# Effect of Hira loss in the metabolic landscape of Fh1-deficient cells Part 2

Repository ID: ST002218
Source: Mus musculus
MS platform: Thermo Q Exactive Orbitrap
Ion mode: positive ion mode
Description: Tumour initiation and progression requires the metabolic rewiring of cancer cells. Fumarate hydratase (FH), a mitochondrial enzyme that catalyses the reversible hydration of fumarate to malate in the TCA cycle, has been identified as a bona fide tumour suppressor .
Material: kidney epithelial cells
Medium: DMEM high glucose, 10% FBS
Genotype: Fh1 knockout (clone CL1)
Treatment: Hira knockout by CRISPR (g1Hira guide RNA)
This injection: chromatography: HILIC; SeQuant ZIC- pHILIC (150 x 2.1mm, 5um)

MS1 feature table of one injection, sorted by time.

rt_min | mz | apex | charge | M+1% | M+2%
7.43 | 204.087 | 5.9e5 | - | - | -
7.43 | 383.217 | 5.8e5 | - | - | -
7.43 | 248.124 | 4.2e5 | - | - | -
7.43 | 420.213 | 4.0e5 | - | - | -
7.43 | 90.091 | 3.5e5 | - | - | -
7.43 | 229.118 | 3.1e5 | - | - | -
7.43 | 212.010 | 2.6e5 | - | - | -
7.43 | 212.126 | 1.8e5 | - | - | -
7.43 | 350.121 | 1.7e5 | - | - | -
7.43 | 126.091 | 1.5e5 | - | - | -
7.45 | 127.039 | 6.6e5 | - | - | -
7.45 | 182.013 | 3.2e5 | - | - | -
7.45 | 150.058 | 2.7e5 | - | - | -
7.45 | 148.097 | 2.3e5 | - | - | -
7.45 | 354.035 | 2.2e5 | - | - | -
7.45 | 329.159 | 1.4e5 | - | - | -
7.45 | 392.287 | 1.4e5 | - | - | -
7.45 | 244.079 | 1.3e5 | - | - | -
7.48 | 118.065 | 1.0e6 | - | - | -
7.48 | 163.053 | 3.2e5 | - | - | -
7.48 | 385.137 | 1.5e5 | - | - | -
7.50 | 177.055 | 1.5e5 | - | - | -
7.50 | 142.123 | 1.4e5 | - | - | -
7.50 | 136.070 | 1.3e5 | - | - | -
7.52 | 182.072 | 1.0e6 | - | - | -
7.52 | 182.089 | 9.3e5 | - | - | -
7.52 | 198.097 | 8.8e5 | - | - | -
7.52 | 250.051 | 7.9e5 | - | - | -
7.52 | 85.028 | 5.1e5 | - | - | -
7.52 | 163.060 | 3.4e5 | - | - | -
7.52 | 182.106 | 3.2e5 | - | - | -
7.52 | 217.107 | 2.7e5 | - | - | -
7.52 | 212.065 | 2.2e5 | - | - | -
7.52 | 482.404 | 2.0e5 | - | - | -
7.52 | 144.065 | 1.8e5 | - | - | -
7.52 | 608.384 | 1.6e5 | - | - | -
7.52 | 186.076 | 1.4e5 | - | - | -
7.52 | 194.098 | 1.3e5 | - | - | -
7.54 | 437.133 | 2.8e5 | - | - | -
7.54 | 161.092 | 2.6e5 | 1 | 19 | -
7.54 | 191.111 | 2.5e5 | - | - | -
7.54 | 99.044 | 1.3e5 | - | - | -
7.56 | 79.021 | 1.3e6 | - | - | -
7.56 | 182.056 | 4.2e5 | - | - | -
7.56 | 182.067 | 2.7e5 | - | - | -
7.56 | 256.165 | 2.4e5 | - | - | -
7.56 | 167.059 | 2.3e5 | - | - | -
7.56 | 162.092 | 1.6e5 | - | - | -
7.56 | 191.128 | 1.6e5 | - | - | -
7.58 | 137.060 | 4.7e5 | - | - | -
7.58 | 363.155 | 3.9e5 | 1 | 23 | -
7.58 | 162.119 | 3.7e5 | - | - | -
7.58 | 136.081 | 2.7e5 | - | - | -
7.58 | 369.213 | 2.3e5 | - | - | -
7.58 | 163.110 | 2.3e5 | - | - | -
7.58 | 162.076 | 2.3e5 | - | - | -
7.58 | 142.948 | 1.6e5 | - | - | -
7.58 | 137.073 | 1.6e5 | - | - | -
7.58 | 421.200 | 1.3e5 | - | - | -
7.60 | 162.105 | 3.6e5 | - | - | -
7.60 | 162.107 | 3.4e5 | - | - | -
7.60 | 158.081 | 3.1e5 | - | - | -
7.60 | 224.111 | 2.9e5 | - | - | -
7.60 | 564.358 | 2.6e5 | - | - | -
7.60 | 165.062 | 2.3e5 | - | - | -
7.60 | 207.639 | 1.9e5 | - | - | -
7.60 | 287.149 | 1.8e5 | - | - | -
7.60 | 305.159 | 1.6e5 | - | - | -
7.62 | 118.065 | 1.2e6 | - | - | -
7.62 | 91.054 | 1.1e6 | 1 | 12 | -
7.62 | 95.049 | 1.0e6 | - | - | -
7.62 | 107.049 | 2.7e5 | - | - | -
7.62 | 165.047 | 2.6e5 | - | - | -
7.62 | 150.055 | 2.2e5 | - | - | -
7.62 | 138.066 | 1.6e5 | - | - | -
7.64 | 226.045 | 1.1e6 | 1 | 11 | -
7.64 | 410.184 | 1.6e5 | - | - | -
7.66 | 184.085 | 9.2e5 | 1 | 12 | -
7.66 | 102.091 | 5.7e5 | - | - | -
7.66 | 182.108 | 3.4e5 | - | - | -
7.66 | 212.081 | 3.3e5 | - | - | -
7.66 | 182.053 | 2.9e5 | - | - | -
7.66 | 109.065 | 2.0e5 | - | - | -
7.66 | 120.065 | 1.9e5 | - | - | -
7.66 | 526.432 | 1.4e5 | - | - | -
7.68 | 121.065 | 9.0e5 | 1 | 8 | -
7.68 | 204.063 | 8.2e5 | - | - | -
7.68 | 206.081 | 4.5e5 | - | - | -
7.71 | 79.021 | 1.1e6 | - | - | -
7.71 | 120.052 | 5.1e5 | - | - | -
7.71 | 164.071 | 4.9e5 | - | - | -
7.71 | 103.054 | 3.0e5 | - | - | -
7.71 | 174.992 | 2.9e5 | - | - | -
7.71 | 429.101 | 2.1e5 | - | - | -
7.71 | 79.229 | 2.1e5 | - | - | -
7.71 | 212.124 | 1.6e5 | - | - | -
7.71 | 132.081 | 1.5e5 | - | - | -
7.71 | 245.059 | 1.3e5 | - | - | -
7.73 | 182.073 | 1.3e6 | - | - | -
7.73 | 98.984 | 7.1e5 | - | - | -
